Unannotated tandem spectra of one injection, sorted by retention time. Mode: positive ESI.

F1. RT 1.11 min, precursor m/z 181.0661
79.9995 2
92.9977 3
96.0081 3
107.0168 5
108.0247 9
109.0086 2
109.0323 8
111.0121 2
118.0181 3
120.0262 3
121.0351 82
122.0201 2
122.0421 23
123.0480 4
124.0103 14
125.0296 3
131.0210 2
132.0288 5
133.0372 100
134.0206 5
134.0417 8
135.0533 21
145.0397 6
149.0349 2
150.0423 6
163.0525 4
181.0686 3

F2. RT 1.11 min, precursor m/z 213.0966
79.9994 7
80.9846 6
95.0123 6
107.0173 10
108.0243 15
120.0275 9
121.0335 19
122.0422 32
123.0508 86
124.0571 6
125.0293 5
126.0147 8
131.0222 6
132.0319 9
132.9189 16
133.0372 11
134.0449 29
135.0536 93
136.0594 11
139.0488 12
145.0406 5
147.0547 70
148.0617 14
149.0709 100
150.0563 10
150.0739 7
150.9328 6
151.0520 16
153.0199 6
159.0589 18
162.0447 5
165.0704 13
177.0711 72
178.0717 5
195.0828 11
213.0962 10

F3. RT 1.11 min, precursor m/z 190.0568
79.9991 3
80.9843 8
91.0060 3
108.0013 7
109.0097 4
110.0180 5
115.0118 3
117.0157 4
118.0244 6
120.0393 5
122.0178 7
123.0262 5
130.0273 3
131.0255 4
132.0058 3
132.0423 3
133.0126 10
134.0212 11
136.0010 4
144.0432 5
145.0417 5
146.0231 25
146.0456 5
147.0310 21
148.0385 9
160.0423 15
161.0472 3
162.0232 3
162.0584 25
172.0451 3
173.0503 3
174.0577 3
175.0312 5
188.0404 6
188.0759 9
190.0568 100

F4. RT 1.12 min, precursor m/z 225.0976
107.0050 12
108.0391 13
109.0327 11
121.0353 20
122.0195 18
132.0314 20
133.0375 40
134.0217 32
134.0447 31
135.0519 51
136.0365 16
137.0326 12
140.0357 14
142.0844 14
145.0380 16
147.0557 100
148.0620 12
149.0380 16
150.0522 16
152.0360 13
159.0579 42
160.0427 13
160.0640 12
161.0726 70
163.0061 22
163.0506 12
164.0373 28
165.0716 12
166.0759 15
177.0711 19
178.0544 14
180.0702 14
189.0734 42
207.0849 17
208.0719 11
225.0970 15

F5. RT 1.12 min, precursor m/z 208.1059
80.9832 22
91.0062 16
94.9660 21
95.9981 100
106.0206 33
107.0279 25
117.0199 16
120.0388 25
122.0194 47
123.0039 24
123.0252 21
128.0301 17
132.0405 19
134.0218 46
136.0376 36
146.0245 30
146.0589 19
147.0297 37
148.0390 53
149.0486 32
149.0714 22
150.0206 24
150.0573 38
160.0426 22
161.0459 17
162.0210 25
162.0575 78
163.0636 19
164.0375 34
164.0749 43
188.0412 16
190.0575 28
190.0938 17
206.0554 21
206.0882 65
208.1051 73

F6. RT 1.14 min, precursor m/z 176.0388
79.9990 5
80.9844 22
91.0066 4
92.0028 4
98.9303 4
103.0100 5
104.0053 6
106.0228 4
107.0290 19
108.0002 19
115.0135 3
117.0156 9
118.0228 4
120.0039 4
120.0395 6
126.0147 5
130.0262 20
131.0337 19
132.0410 10
133.0134 28
133.0392 5
134.0212 8
144.0435 32
145.0503 4
146.0235 14
146.0600 15
147.0313 8
147.0582 3
148.0395 27
157.0434 3
158.0261 4
159.0334 5
160.0387 5
173.0506 6
174.0599 100
176.0394 19

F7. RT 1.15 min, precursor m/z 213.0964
80.9831 15
91.0068 17
98.9296 10
107.0144 11
108.0258 10
121.0324 42
122.0430 14
123.0505 100
124.0554 11
126.0149 15
132.0322 11
132.9197 28
133.0361 16
134.0463 30
135.0530 99
138.0907 13
139.0502 12
144.0328 15
147.0552 61
148.0624 12
149.0708 91
150.0554 14
150.9335 25
151.0488 27
152.0364 22
153.0203 10
154.0468 12
158.0238 13
159.0583 22
165.0691 22
166.0553 13
167.0398 10
171.0603 10
177.0713 51
195.0826 10
213.0949 12

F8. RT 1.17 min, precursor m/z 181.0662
79.9996 3
107.0160 4
108.0242 6
109.0324 7
120.0280 3
121.0350 80
122.0422 24
123.0493 2
124.0100 2
125.0307 3
132.0294 3
133.0373 100
134.0414 7
135.0536 18
145.0394 5
150.0434 4
163.0525 5

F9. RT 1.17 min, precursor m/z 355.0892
116.9915 4
123.0027 3
135.0056 14
144.9918 12
163.0054 100
164.0089 11
165.0196 3

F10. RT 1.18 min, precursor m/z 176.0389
79.9998 5
80.9834 21
93.0101 4
94.0173 4
95.9978 5
103.0098 5
107.0291 15
108.0007 20
117.0150 5
118.0238 4
120.0027 5
120.0403 8
125.0076 7
126.0147 7
130.0260 24
131.0333 16
132.0062 4
132.0399 10
133.0136 38
133.0374 5
134.0202 8
144.0439 40
145.0486 5
146.0230 10
146.0593 15
147.0329 4
147.0541 4
148.0392 19
158.0256 6
159.0314 3
159.0561 6
160.0407 5
162.0584 4
173.0511 8
174.0594 100
176.0381 17

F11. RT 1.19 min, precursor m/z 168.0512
77.9818 6
79.0034 9
80.0008 9
91.0076 8
92.0031 9
93.0184 5
95.0025 100
96.0026 6
96.0348 13
97.0237 6
103.0099 12
104.9992 14
106.0205 8
108.0005 17
109.0119 13
110.0162 31
120.0003 6
120.0382 9
122.0194 41
123.0276 23
123.0625 6
123.9973 15
124.0359 10
124.9778 6
125.0027 18
126.0159 7
133.0132 9
136.0368 28
137.0448 10
138.0173 8
140.0340 8
141.0196 8
148.0391 42
150.0211 10
166.0531 59
166.0910 6

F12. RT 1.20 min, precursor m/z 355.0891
116.9916 5
123.0030 3
135.0058 14
144.9919 13
163.0053 100
164.0090 11
165.0194 3

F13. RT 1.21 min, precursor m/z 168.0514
80.0009 12
80.9851 7
94.0183 9
95.0025 100
96.0340 10
103.0091 11
105.0024 6
106.0204 7
107.0169 9
108.0008 22
110.0174 20
111.0099 8
121.0357 8
122.0191 24
123.0277 6
123.0455 8
123.9995 8
124.0350 31
125.0025 26
126.0163 12
133.0134 14
134.0208 5
136.0390 15
138.0182 10
138.0551 5
140.0315 10
141.0174 7
146.0233 7
148.0408 49
149.0393 12
149.0715 8
150.0189 11
150.0568 7
166.0529 52
166.0892 10
168.0490 10

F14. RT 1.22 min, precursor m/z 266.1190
88.9928 2
95.9977 13
110.0151 4
116.9931 4
120.0395 2
123.0039 3
124.0002 2
133.0363 2
134.0217 3
135.0061 17
136.0076 2
136.0364 4
137.0206 2
144.9919 12
160.0417 2
162.0572 2
163.0054 100
164.0092 11
164.0380 4
176.0395 2
180.0697 2
190.0572 4
192.0730 3
194.0526 2
204.0378 2
204.0748 3
207.0377 88
208.0406 12
219.1225 3
220.1183 3
221.1042 4
264.1052 6
264.1390 6

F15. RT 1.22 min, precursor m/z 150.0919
80.0004 39
91.0085 13
92.0027 26
93.0071 16
94.0179 12
95.9970 8
104.0049 16
105.0110 9
106.0197 16
107.0291 100
108.0006 19
108.0329 24
109.0332 13
110.0170 25
116.0075 8
118.0231 13
120.0033 24
120.0393 32
121.0347 12
122.0192 17
123.0255 8
123.0514 10
124.0364 16
125.0079 10
132.0422 52
133.0141 31
133.0358 22
134.0209 40
135.0250 11
135.0648 21
136.0384 8
137.0459 40
146.0607 13
148.0402 32
148.0756 34
150.0931 54

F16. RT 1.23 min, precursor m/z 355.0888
116.9918 3
123.0031 3
135.0054 15
144.9919 13
163.0054 100
164.0090 10
165.0202 3

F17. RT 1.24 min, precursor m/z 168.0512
81.0071 7
94.0193 7
95.0030 47
96.0057 6
96.0352 6
105.0063 4
107.0242 5
108.0011 8
109.0120 8
110.0170 15
111.0161 5
121.0336 10
122.0187 15
122.0484 5
123.0269 11
123.9798 5
124.0361 40
125.0014 21
125.0376 10
126.0138 6
130.0246 6
136.0383 7
137.0072 8
138.0183 11
138.0499 8
140.0332 11
141.0204 5
148.0398 100
149.0435 8
150.0180 11
151.0233 5
151.0387 5
166.0005 4
166.0533 45
166.0897 10
168.0487 8

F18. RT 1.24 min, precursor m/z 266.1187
95.9979 11
107.0281 2
110.0189 3
116.9912 6
120.0392 2
122.0207 3
134.0196 3
135.0060 16
136.0360 3
144.9912 12
148.0382 3
152.0375 3
162.0569 4
163.0055 86
164.0090 7
164.0387 2
176.0380 3
178.0533 2
190.0595 2
204.0398 2
207.0373 100
208.0413 9
209.0462 2
219.1248 3
220.1161 3
221.1049 6
264.1031 6
264.1368 4
266.1193 4

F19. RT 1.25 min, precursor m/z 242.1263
83.9953 77
86.0479 59
96.0329 10
98.0501 22
98.9299 68
108.0009 100
109.0184 11
116.9438 19
121.0275 14
122.0216 17
123.0038 80
124.0344 11
126.0157 12
129.0263 17
134.0214 17
135.0506 11
136.0375 10
136.0607 22
137.0247 32
137.0663 10
140.0316 11
148.0387 13
150.0181 11
151.0555 16
152.0610 25
153.0686 17
162.0586 12
163.0023 18
164.0385 12
165.0693 21
168.0374 10
197.1003 45
214.0224 13
229.0470 13
240.0945 17
240.1365 41

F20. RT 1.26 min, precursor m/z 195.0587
83.0112 7
108.9964 3
110.0280 23
123.0020 13
138.0285 100
139.0312 5
195.0586 30

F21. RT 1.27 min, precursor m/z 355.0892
116.9920 4
123.0032 3
135.0057 15
144.9917 13
163.0053 100
164.0087 10
165.0199 4

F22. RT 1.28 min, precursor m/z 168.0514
79.0036 9
91.0058 12
92.9994 8
93.0228 11
94.0193 15
95.0030 40
96.0362 6
106.0206 7
108.0111 9
109.0084 15
110.0165 17
111.9977 8
120.0023 6
120.0380 5
121.0355 19
122.0202 33
123.0054 6
123.0273 6
124.0334 58
125.0017 11
125.0415 8
126.0140 7
126.9988 13
130.0237 6
133.0129 8
136.0387 11
137.0079 8
138.0158 8
139.0177 7
140.0333 17
147.0318 8
148.0385 100
149.0421 11
150.0216 11
166.0159 7
166.0527 72

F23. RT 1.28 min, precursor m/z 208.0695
91.0069 11
95.9980 43
106.0214 9
107.0286 17
107.9997 22
115.0124 15
117.0152 27
118.0219 16
120.0025 13
122.0181 16
128.0295 9
130.0257 16
132.0439 11
133.0132 10
133.0359 13
134.0207 28
144.0431 18
146.0226 33
146.0574 13
147.0316 14
148.0041 24
148.0393 29
148.0753 17
149.0717 13
150.0553 18
159.0333 69
160.0417 100
162.0570 14
164.0391 11
164.0728 18
172.0437 14
190.0564 76
192.0748 10
206.0543 9
206.0878 12
208.0699 23

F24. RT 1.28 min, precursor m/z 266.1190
95.9974 13
107.0291 2
108.0011 3
109.0104 2
116.9915 7
120.0403 2
122.0190 2
123.0031 3
123.9987 2
134.0215 3
135.0060 18
136.0046 4
136.0366 3
144.9919 14
148.0405 4
152.0317 2
162.0547 3
163.0051 98
164.0100 9
176.0379 4
176.0743 2
178.0522 2
190.0535 3
204.0375 2
207.0379 100
208.0407 13
221.1019 11
222.1042 2
246.0875 2
264.1031 5
264.1367 5
266.1227 4

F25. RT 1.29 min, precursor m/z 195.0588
83.0110 7
108.9962 3
110.0280 23
123.0021 15
138.0285 100
139.0313 6
195.0590 28

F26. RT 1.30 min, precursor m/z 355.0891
116.9919 4
123.0034 2
135.0057 15
144.9916 12
163.0056 100
164.0085 8
165.0194 3

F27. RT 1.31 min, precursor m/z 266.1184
88.9894 3
95.9974 11
107.0051 2
116.9921 6
120.0389 2
123.0036 3
134.0227 2
135.0052 17
136.0063 3
136.0352 2
144.9911 12
148.0395 3
150.0178 3
162.0231 3
162.0586 3
163.0056 100
164.0081 10
176.0390 3
204.0370 5
204.0759 2
207.0379 92
208.0423 9
219.1236 2
221.1031 9
246.0946 2
264.1013 4
264.1354 3
266.1195 4

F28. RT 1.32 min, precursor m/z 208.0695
80.9848 16
95.9983 78
107.0281 35
109.0083 15
117.0167 19
118.0235 18
120.0382 19
122.0193 25
123.0261 15
128.0309 17
132.0429 18
133.0145 18
133.0346 20
134.0215 43
136.0361 23
144.0455 24
146.0245 30
147.0319 17
148.0032 18
148.0384 39
148.0762 20
150.0574 35
159.0338 51
160.0420 100
162.0218 26
162.0576 31
164.0388 14
164.0718 23
178.0537 34
188.0430 15
188.0759 16
190.0569 69
191.0616 15
206.0557 25
206.0925 24
208.0710 27

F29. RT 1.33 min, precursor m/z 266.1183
95.9984 11
116.9926 4
123.9993 3
134.0209 2
135.0060 20
137.0229 2
144.9911 11
148.0400 2
162.0573 3
163.0053 100
164.0093 9
190.0582 2
204.0362 3
204.0733 2
207.0379 85
208.0417 10
221.1043 7
264.1044 2
264.1394 3
266.1197 4

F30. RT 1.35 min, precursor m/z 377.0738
95.9990 6
98.9328 6
110.0265 5
116.0299 5
116.9920 7
120.0421 5
123.0037 16
124.0349 5
135.0067 7
136.0366 9
138.0285 19
144.9921 7
161.0276 6
163.0053 55
164.0099 8
165.0206 10
179.0482 5
181.0649 8
182.0528 5
188.0415 6
188.9745 5
189.0239 10
190.0560 8
195.0582 100
196.0594 6
206.0522 6
208.0732 6
215.0247 9
221.0746 7
257.0098 5
273.0026 5
300.0694 6
329.1465 6
374.1477 7
375.1169 7
375.1657 15

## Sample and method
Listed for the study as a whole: Paenibacillus peoriae KCTC 3763, Pseudomonas fluorescens
MS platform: impact HD
This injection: time: day 7; extract: 50% methanol in water; material: ground coffee culture extract
Title: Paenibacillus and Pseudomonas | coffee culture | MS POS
